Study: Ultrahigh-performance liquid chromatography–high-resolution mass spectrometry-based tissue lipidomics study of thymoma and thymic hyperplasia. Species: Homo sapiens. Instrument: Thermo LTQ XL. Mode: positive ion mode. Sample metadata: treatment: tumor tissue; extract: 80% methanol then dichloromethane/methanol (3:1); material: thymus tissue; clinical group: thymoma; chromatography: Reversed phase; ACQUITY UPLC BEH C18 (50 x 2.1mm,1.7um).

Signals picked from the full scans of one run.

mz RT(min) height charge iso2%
145.169 0.23 6.4e4 - -
115.122 0.23 5.3e4 - -
214.089 0.35 1.1e4 - -
113.107 0.43 5.5e4 - -
716.431 0.47 7.8e3 - -
650.393 0.49 1.3e4 - -
694.418 0.49 1.0e4 - -
120.101 0.51 4.5e4 - -
652.408 0.51 1.6e4 - -
672.404 0.51 1.0e4 - -
606.868 0.51 5.3e3 - -
564.356 0.52 7.4e4 1 -
107.966 0.52 6.5e4 - -
327.201 0.52 4.4e4 1 -
148.096 0.52 3.9e4 - -
102.129 0.52 3.2e4 - -
608.382 0.52 3.1e4 - -
166.122 0.52 2.8e4 - -
196.823 0.52 2.5e4 - -
591.418 0.52 2.5e4 1 -
497.241 0.52 2.4e4 - -
441.272 0.52 2.1e4 - -
102.125 0.52 1.5e4 - -
102.130 0.52 1.5e4 - -
628.380 0.52 1.3e4 - -
102.130 0.52 1.3e4 - -
439.152 0.52 1.0e4 - -
342.130 0.52 1.0e4 - -
194.138 0.52 9.3e3 - -
584.353 0.52 8.9e3 - -
540.327 0.52 6.0e3 - -
394.211 0.54 7.5e4 1 -
292.180 0.54 7.0e4 - -
168.123 0.54 5.6e4 - -
455.288 0.54 5.4e4 - -
151.096 0.54 5.0e4 - -
139.050 0.54 2.9e4 - -
525.284 0.54 2.8e4 - -
372.258 0.54 2.4e4 - -
232.154 0.54 2.2e4 - -
598.258 0.54 1.7e4 - -
120.065 0.54 1.4e4 - -
182.081 0.54 1.3e4 - -
123.940 0.54 1.2e4 - -
965.931 0.54 1.2e4 - -
147.076 0.54 1.2e4 - -
127.072 0.54 1.1e4 - -
198.705 0.54 1.0e4 - -
350.289 0.54 9.9e3 - -
291.207 0.54 9.6e3 - -
246.170 0.54 9.5e3 - -
243.941 0.54 9.5e3 - -
288.253 0.54 8.8e3 - -
229.154 0.54 8.5e3 - -
366.130 0.54 7.6e3 - -
122.080 0.54 7.0e3 - -
105.103 0.54 4.6e3 - -
328.232 0.55 7.3e4 1 -
340.156 0.55 5.4e4 - -
410.184 0.55 4.4e4 - -
155.053 0.55 4.0e4 - -
279.204 0.55 4.0e4 - -
126.021 0.55 3.6e4 - -
541.259 0.55 3.2e4 1 -
302.279 0.55 3.1e4 - -
215.125 0.55 3.0e4 - -
172.133 0.55 2.8e4 - -
268.180 0.55 2.4e4 - -
287.244 0.55 2.4e4 - -
327.196 0.55 2.0e4 - -
198.709 0.55 1.9e4 - -
582.264 0.55 1.8e4 - -
314.099 0.55 1.7e4 - -
371.225 0.55 1.4e4 - -
216.063 0.55 1.4e4 - -
133.096 0.55 1.4e4 - -
541.209 0.55 1.4e4 - -
380.146 0.55 1.2e4 - -
416.283 0.55 1.2e4 - -
245.222 0.55 1.1e4 - -
196.154 0.55 1.1e4 - -
188.128 0.55 1.1e4 - -
157.170 0.55 1.1e4 - -
275.211 0.55 9.9e3 - -
171.028 0.55 9.5e3 - -
584.280 0.55 9.4e3 - -
446.884 0.55 7.7e3 - -
105.041 0.55 5.4e3 - -
148.060 0.55 5.3e3 - -
230.175 0.57 6.3e4 - -
259.238 0.57 4.4e4 - -
165.102 0.57 2.4e4 - -
284.269 0.57 2.4e4 - -
289.248 0.57 2.2e4 - -
548.259 0.57 2.0e4 - -
439.188 0.57 2.0e4 - -
300.195 0.57 2.0e4 - -
186.148 0.57 1.9e4 - -
794.838 0.57 1.8e4 - -
266.172 0.57 1.7e4 - -
